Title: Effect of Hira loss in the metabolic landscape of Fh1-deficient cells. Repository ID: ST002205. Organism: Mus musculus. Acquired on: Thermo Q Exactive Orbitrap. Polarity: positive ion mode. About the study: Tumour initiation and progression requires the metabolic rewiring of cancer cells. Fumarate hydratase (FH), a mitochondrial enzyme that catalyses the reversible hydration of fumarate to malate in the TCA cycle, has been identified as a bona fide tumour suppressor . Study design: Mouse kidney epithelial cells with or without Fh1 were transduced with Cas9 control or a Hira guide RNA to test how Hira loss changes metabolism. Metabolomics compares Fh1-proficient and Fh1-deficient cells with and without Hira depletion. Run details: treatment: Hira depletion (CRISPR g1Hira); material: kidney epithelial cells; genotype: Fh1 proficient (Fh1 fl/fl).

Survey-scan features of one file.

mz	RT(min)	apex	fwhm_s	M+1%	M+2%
104.071	0.42	3.1e6	7	-	-
143.081	0.75	5.4e6	71	-	-
101.071	0.77	1.5e7	45	-	-
95.060	0.77	4.1e6	70	-	-
83.060	0.79	6.8e6	44	-	-
74.097	0.95	3.0e6	21	-	-
104.071	1.05	4.6e6	44	-	-
101.071	1.20	1.2e7	15	-	-
436.342	1.28	3.5e7	10	25	4
674.462	1.28	1.5e7	8	39	9
190.050	1.30	5.8e6	13	13	-
391.284	1.34	1.9e8	14	26	4
149.023	1.34	2.3e7	14	9	-
806.568	1.34	8.4e6	12	48	-
780.552	1.34	8.1e6	13	47	-
754.537	1.34	3.4e6	13	47	-
832.584	1.34	3.1e6	12	53	-
782.568	1.36	1.6e7	13	48	-
808.583	1.36	1.2e7	14	49	-
756.552	1.36	1.0e7	13	50	-
784.583	1.36	8.9e6	14	47	-
279.159	1.36	8.5e6	15	15	-
744.588	1.36	3.9e6	15	53	-
458.347	1.36	3.4e6	10	32	-
728.521	1.36	3.1e6	12	40	-
758.568	1.38	4.2e7	14	47	-
730.537	1.38	3.0e7	13	44	-
704.521	1.38	1.8e7	14	48	28
760.583	1.38	1.7e7	16	45	11
810.598	1.38	5.2e6	14	47	26
436.399	1.38	3.3e6	13	28	-
732.552	1.40	5.3e7	14	44	12
786.599	1.40	1.1e7	14	45	15
408.368	1.40	8.6e6	13	24	-
328.211	1.40	7.0e6	7	20	-
311.185	1.40	6.0e6	7	20	-
718.573	1.40	5.7e6	15	54	16
434.383	1.40	5.0e6	12	27	-
391.341	1.40	3.6e6	12	22	-
768.588	1.40	3.6e6	14	53	-
716.557	1.40	3.0e6	14	47	-
414.284	1.42	2.0e8	10	25	4
397.258	1.42	5.7e7	10	22	4
285.133	1.42	1.8e7	12	14	-
267.122	1.42	1.4e7	12	14	-
701.558	1.42	5.5e6	12	37	-
818.521	1.42	5.3e6	8	44	12
703.574	1.42	5.1e6	14	40	14
323.185	1.42	5.1e6	12	17	-
440.281	1.42	4.1e6	13	25	-
341.195	1.44	5.3e7	12	19	2
219.173	1.44	4.4e6	10	19	-
518.258	1.44	3.1e6	13	32	-
442.316	1.46	1.3e7	13	27	4
431.094	1.46	6.0e6	10	27	-
419.240	1.46	3.2e6	12	25	-
183.078	1.47	1.4e7	7	8	-
524.371	1.47	8.7e6	10	32	-
358.222	1.47	7.5e6	12	21	-
522.355	1.47	7.1e6	9	28	-
496.339	1.49	1.4e7	9	26	4
207.159	1.49	7.5e6	7	12	10
371.326	1.53	5.1e6	7	20	-
343.295	1.55	3.0e7	5	22	-
272.258	1.55	9.8e6	7	18	-
344.227	1.55	5.6e6	5	-	-
245.186	1.55	4.6e6	6	-	-
388.253	1.55	3.7e6	6	20	-
318.300	1.55	3.1e6	16	22	-
230.248	1.55	3.0e6	7	-	-
190.089	1.57	1.6e7	5	8	-
300.201	1.57	9.4e6	5	-	-
239.148	1.57	9.2e6	3	-	-
193.143	1.57	5.2e6	6	-	-
315.264	1.57	4.6e6	5	-	-
231.170	1.57	3.9e6	3	-	-
165.112	1.57	3.1e6	5	-	-
176.074	1.59	6.9e7	3	-	-
162.058	1.59	5.8e7	3	6	4
247.166	1.59	5.4e6	5	-	-
195.123	1.59	5.1e6	5	-	-
203.139	1.59	3.3e6	5	-	-
145.032	1.59	3.0e6	3	-	-
185.097	1.63	3.1e7	9	10	2
110.065	1.63	1.2e7	10	7	-
123.096	1.63	3.7e6	9	9	-
172.116	1.63	3.7e6	20	-	-
220.118	1.71	1.1e8	8	10	1
232.154	1.71	4.0e7	8	11	1
242.099	1.71	6.5e6	8	9	-
148.043	1.71	4.5e6	9	-	-
274.273	1.71	4.3e6	19	17	-
151.096	1.71	3.4e6	9	-	-
212.095	1.72	6.0e8	23	8	5
171.113	1.72	4.7e7	20	-	-
101.071	1.72	4.6e7	13	4	-
104.070	1.72	3.1e7	10	5	-
112.087	1.72	2.1e7	13	5	-
198.087	1.72	1.8e7	8	10	-
234.077	1.72	1.6e7	29	8	4
273.090	1.72	1.3e7	16	19	1
194.084	1.72	1.3e7	22	6	-
95.060	1.72	1.2e7	17	4	-
83.060	1.72	1.1e7	79	6	-
124.087	1.72	1.0e7	9	5	-
146.027	1.72	9.0e6	9	6	4
146.165	1.72	8.7e6	21	7	-
114.091	1.72	8.1e6	14	8	-
186.124	1.72	7.4e6	21	8	-
125.071	1.72	5.7e6	12	7	-
90.091	1.72	4.9e6	6	-	-
79.021	1.72	4.8e6	14	-	-
74.097	1.72	4.4e6	26	-	-
355.063	1.72	4.1e6	14	24	5
88.076	1.72	3.6e6	15	-	-
86.060	1.72	3.4e6	9	-	-
298.096	1.72	3.3e6	20	10	-
423.182	1.82	6.7e6	22	17	8
315.158	1.84	3.1e6	23	-	-
218.138	1.86	6.5e6	10	10	-
445.164	1.88	7.0e6	23	-	-
326.378	1.92	8.0e6	17	24	4
112.087	1.98	6.6e6	7	-	-
185.128	2.05	4.2e6	41	8	-
112.087	2.11	3.4e6	21	-	-
101.071	2.13	4.0e6	5	-	-
123.055	2.17	4.0e7	26	7	-
400.244	2.42	3.3e6	112	23	3
166.097	2.52	1.1e7	20	8	4
143.082	2.52	8.5e6	20	-	-
189.113	2.52	6.9e6	16	11	-
343.295	2.54	7.0e6	5	-	-
496.339	2.54	5.0e6	5	27	-
225.134	2.54	4.4e6	5	-	-
144.982	2.54	3.2e6	62	-	-
123.055	2.56	1.8e8	3	6	-
326.378	2.56	1.1e8	5	22	-
101.071	2.56	6.7e7	3	5	-
124.087	2.56	4.3e7	5	6	1
162.058	2.56	4.3e7	3	-	-
185.097	2.56	4.0e7	3	-	-
298.096	2.56	3.1e7	3	-	-
355.063	2.56	2.9e7	3	-	-
118.086	2.56	2.3e7	3	5	-
247.166	2.56	1.8e7	5	13	-
176.074	2.56	1.5e7	5	-	-
125.071	2.56	1.2e7	3	-	-
229.154	2.56	9.2e6	3	-	-
228.123	2.56	6.4e6	3	-	-
239.139	2.56	6.2e6	6	14	-
187.108	2.56	5.4e6	3	-	-
203.139	2.56	5.3e6	3	-	-
134.081	2.56	4.1e6	5	-	-
202.180	2.56	4.0e6	5	-	-
262.143	2.56	3.9e6	5	-	-
332.331	2.58	3.4e7	7	23	3
167.093	2.58	4.4e6	5	-	-
246.170	2.58	3.4e6	5	-	-
146.027	2.60	1.6e7	3	-	-
104.071	2.60	5.9e6	9	-	-
168.066	2.62	5.3e6	6	8	18
271.074	2.62	4.2e6	5	-	-
170.081	2.64	6.6e8	7	9	-
304.299	2.64	7.5e7	14	22	2
152.071	2.64	4.5e7	7	8	-
347.140	2.64	7.5e6	5	16	-
134.060	2.64	5.0e6	6	11	-
150.112	2.64	3.5e6	6	-	-
118.123	2.64	3.1e6	6	-	-
232.154	2.73	6.5e7	8	12	1
112.087	2.73	9.6e6	30	5	-
95.060	2.73	5.6e6	44	5	-
234.077	2.87	8.0e6	37	8	5
220.118	2.89	1.5e8	9	10	1
242.100	2.89	1.0e7	8	10	-
104.071	2.89	6.5e6	21	-	-
134.027	2.89	3.5e6	8	-	-
150.112	2.91	3.1e6	10	6	-
198.087	3.08	2.9e7	10	9	-
112.087	3.14	8.7e6	5	-	-
130.050	3.14	6.6e6	6	5	-
101.071	3.16	2.6e7	45	-	-
210.134	3.16	1.1e7	10	8	1
104.071	3.16	1.1e7	12	5	-
124.087	3.16	7.3e6	40	-	-
136.062	3.16	5.9e6	7	7	-
132.102	3.16	4.3e6	5	-	-
79.021	3.16	3.3e6	9	-	-
146.081	3.16	3.3e6	10	6	-
171.076	3.16	3.0e6	13	10	-
218.138	3.18	1.6e7	10	11	-
83.060	3.18	9.5e6	17	-	-
115.069	3.26	2.2e7	10	2	-
114.066	3.28	4.0e8	9	4	-
227.125	3.28	2.8e7	7	9	-
325.153	3.28	1.3e7	13	11	4
115.063	3.28	4.7e6	9	5	-
79.021	3.28	3.2e6	35	-	-
141.066	3.37	3.2e6	14	9	-
114.055	3.39	4.5e6	9	7	-
83.060	3.41	7.4e6	10	-	-
118.065	3.45	6.5e6	12	11	10
166.086	3.47	1.1e9	10	10	-
207.113	3.47	9.6e6	12	13	-
103.054	3.47	9.1e6	10	10	-
149.060	3.47	6.9e6	9	9	-
144.081	3.47	5.1e6	10	10	-
377.173	3.47	4.7e6	14	17	-
120.081	3.49	4.1e8	10	9	-
234.077	3.49	9.2e6	27	7	-
190.086	3.49	6.4e6	10	12	-
131.049	3.49	4.8e6	9	10	-
167.083	3.49	4.2e6	10	-	-
86.096	3.53	5.4e6	12	-	-
423.182	3.55	4.0e6	24	16	10
445.164	3.55	3.9e6	18	14	-
281.140	3.55	3.5e6	7	10	-
137.046	3.66	4.2e6	5	10	8
112.087	3.70	5.3e6	23	-	-
137.046	3.72	8.5e6	8	5	4
104.071	3.72	6.1e6	24	-	-
130.050	3.72	5.6e6	7	-	-
148.097	3.72	3.0e6	7	10	-
86.096	3.74	2.1e7	8	-	-
101.071	3.76	1.4e7	27	-	-
83.060	3.76	7.5e6	7	-	-
124.087	3.76	5.2e6	34	-	-
104.071	3.82	5.3e6	6	7	-
112.050	3.84	3.5e6	13	-	-
83.060	3.85	6.6e6	6	-	-
87.100	3.85	3.1e6	6	-	-
86.096	3.93	9.3e7	9	0	-
101.071	3.95	1.0e7	7	-	-
83.060	3.95	9.9e6	8	-	-
87.100	3.95	7.2e6	13	-	-
130.050	3.95	4.4e6	8	-	-
79.021	3.95	3.0e6	15	-	-
132.102	3.97	6.8e8	16	6	-
86.096	3.97	1.3e8	14	0	-
173.128	3.99	1.1e7	16	8	-
132.097	4.01	4.4e6	13	-	-
204.123	4.07	2.7e7	14	9	-
83.060	4.07	7.5e6	5	-	-
130.050	4.09	1.7e7	15	6	-
104.071	4.10	5.7e6	18	-	-
124.087	4.10	4.3e6	8	-	-
162.076	4.12	3.3e7	12	6	1
119.090	4.14	1.3e7	8	-	-
101.071	4.14	1.2e7	14	-	-
127.073	4.22	3.6e6	10	-	-
118.086	4.24	3.6e8	17	6	-
514.312	4.28	4.0e6	49	29	-
86.096	4.30	1.0e8	5	-	-
235.165	4.30	3.0e6	10	12	-
119.090	4.32	1.5e7	6	4	-
133.032	4.32	7.2e6	10	-	-
118.089	4.32	4.6e6	13	9	14
86.096	4.34	9.7e7	14	-	-
104.053	4.37	4.2e6	7	-	-
189.087	4.41	7.8e6	21	9	-
87.100	4.41	4.5e6	6	-	-
83.060	4.45	7.7e6	7	-	-
133.105	4.49	8.9e6	6	-	-
86.096	4.51	2.1e7	6	-	-
83.060	4.55	7.7e6	13	-	-
151.058	4.57	3.7e6	15	-	-
150.058	4.59	5.3e8	15	0	5
133.032	4.59	9.7e7	15	5	4
151.061	4.59	2.9e7	15	2	4
104.053	4.59	2.4e7	15	5	4
102.055	4.59	3.2e6	15	-	-
361.145	4.64	5.5e6	19	13	10
86.096	4.64	3.1e6	10	-	-
83.060	4.82	7.7e6	12	-	-
188.070	4.88	5.6e7	15	12	-
101.071	4.88	2.1e7	55	5	-
83.060	4.88	9.7e6	27	-	-
166.097	4.88	6.5e6	77	-	-
205.097	4.90	9.9e7	15	12	1
104.071	4.90	9.4e6	12	-	-
112.087	4.90	9.3e6	28	-	-
416.184	4.90	8.4e6	16	23	5
143.081	4.90	5.6e6	65	-	-
125.071	4.90	3.4e6	69	-	-
95.060	4.92	5.2e6	26	-	-
123.055	4.92	4.0e6	46	6	-
112.087	5.05	6.8e6	9	-	-
104.071	5.17	9.9e6	19	-	-
104.070	5.31	9.8e6	17	5	-
124.087	5.31	6.7e6	72	-	-
148.097	5.31	3.4e6	21	-	-
101.071	5.33	1.5e7	35	-	-
95.060	5.33	4.4e6	17	-	-
72.081	5.34	1.4e7	7	-	-
214.091	5.34	1.3e7	113	-	-
194.084	5.34	8.8e6	94	-	-
112.087	5.34	7.0e6	18	-	-
112.087	5.42	5.8e6	8	-	-
72.081	5.44	2.8e7	6	-	-
83.060	5.44	7.5e6	10	-	-
80.131	5.46	5.9e6	8	-	-
143.081	5.46	4.3e6	20	-	-
500.296	5.46	4.0e6	29	-	-
171.113	5.52	2.2e7	282	9	-
83.060	5.52	7.8e6	6	-	-
72.081	5.56	3.7e7	8	6	-
80.131	5.56	1.0e7	6	-	-
130.086	5.56	3.1e6	21	-	-
118.086	5.58	3.4e8	20	5	-
159.113	5.58	4.9e6	21	-	-
72.081	5.60	3.9e7	14	6	-
83.060	5.64	7.9e6	15	-	-
119.089	5.65	1.9e7	9	2	-
126.136	5.67	8.3e7	19	5	1
80.131	5.67	1.5e7	9	4	-
83.060	5.67	7.9e6	8	-	-
72.081	5.71	2.0e7	7	-	-
112.087	5.75	6.8e6	26	-	-
104.071	5.75	5.0e6	5	-	-
244.094	5.77	5.5e6	35	8	-
70.065	5.85	8.7e6	5	-	-
143.081	5.87	4.7e6	19	-	-
327.158	5.89	1.9e7	43	-	-
112.087	5.91	5.2e6	23	-	-
116.066	5.93	6.4e6	8	-	-
117.074	5.97	5.4e7	9	-	-
83.060	6.00	6.9e6	12	-	-
116.071	6.10	1.2e9	26	6	-
70.065	6.10	2.0e7	12	7	-
157.097	6.10	6.0e6	30	-	-
117.067	6.10	4.5e6	19	7	-
83.060	6.22	7.5e6	7	-	-
116.067	6.24	5.1e6	7	-	-
70.065	6.33	5.1e6	5	-	-
143.081	6.37	5.5e6	26	-	-
101.071	6.39	1.7e7	20	-	-
83.060	6.39	7.7e6	13	-	-
104.071	6.45	5.4e6	14	-	-
146.081	6.49	3.2e6	21	-	-
112.087	6.51	7.0e6	23	-	-
170.092	6.66	1.9e7	52	-	-
122.081	6.68	4.0e6	19	-	-
333.168	6.68	3.6e6	15	12	-
83.060	6.70	7.0e6	16	-	-
423.182	6.74	7.4e6	22	20	9
445.164	6.80	3.1e6	30	17	10
212.084	6.86	3.5e6	47	-	-
393.168	6.88	5.1e6	25	-	-
212.095	6.91	5.9e8	45	7	4
162.112	6.91	9.5e7	22	-	-
101.071	6.91	2.5e7	36	-	-
234.077	6.91	1.4e7	31	-	-
83.060	6.91	1.3e7	13	-	-
124.087	6.91	9.5e6	13	-	-
104.070	6.91	9.2e6	37	-	-
112.087	6.91	8.9e6	15	-	-
166.097	6.91	7.6e6	89	10	2
143.081	6.91	6.9e6	28	-	-
95.060	6.91	6.1e6	18	-	-
79.021	6.91	4.2e6	7	-	-
125.071	6.91	3.7e6	68	7	-
146.117	7.01	8.5e6	10	-	-
163.116	7.01	6.6e6	23	-	-
165.054	7.03	3.1e7	29	10	1
147.044	7.03	4.6e6	28	11	-
182.081	7.05	2.0e8	29	10	-
136.076	7.05	2.4e7	29	9	-
119.049	7.05	5.4e6	18	9	-
123.044	7.07	8.8e6	18	-	-
112.087	7.07	3.7e6	12	-	-
146.117	7.09	1.2e7	5	-	-
83.060	7.09	7.7e6	5	-	-
146.117	7.20	1.5e7	15	8	-
83.060	7.20	6.9e6	23	-	-
123.044	7.22	6.4e6	10	-	-
101.071	7.32	7.9e6	39	-	-
444.056	7.78	3.3e6	44	-	-
501.053	7.84	3.1e6	44	-	-
713.065	7.94	2.3e7	43	9	76
711.068	7.94	1.8e7	43	12	-
717.059	7.94	9.8e6	43	7	41
709.071	7.94	9.2e6	44	-	-
338.049	7.94	4.4e6	42	-	-
499.056	7.94	4.2e6	44	-	-
497.059	7.94	3.2e6	43	-	-
446.053	7.96	4.0e6	42	-	-
340.047	7.96	3.2e6	38	-	-
101.071	8.03	1.3e7	5	-	-
83.060	8.03	7.3e6	44	-	-
175.108	8.07	1.4e7	10	8	1
423.182	8.07	8.5e6	51	15	-
198.089	8.09	2.1e7	20	6	-
166.053	8.11	6.6e6	10	5	5
124.087	8.11	6.2e6	78	-	-
170.092	8.21	4.2e6	38	9	-
106.086	8.28	4.5e6	13	6	-
101.071	8.30	1.6e7	35	-	-
112.087	8.30	7.6e6	19	7	-
83.060	8.32	6.5e6	10	-	-
315.158	8.32	3.6e6	32	13	-
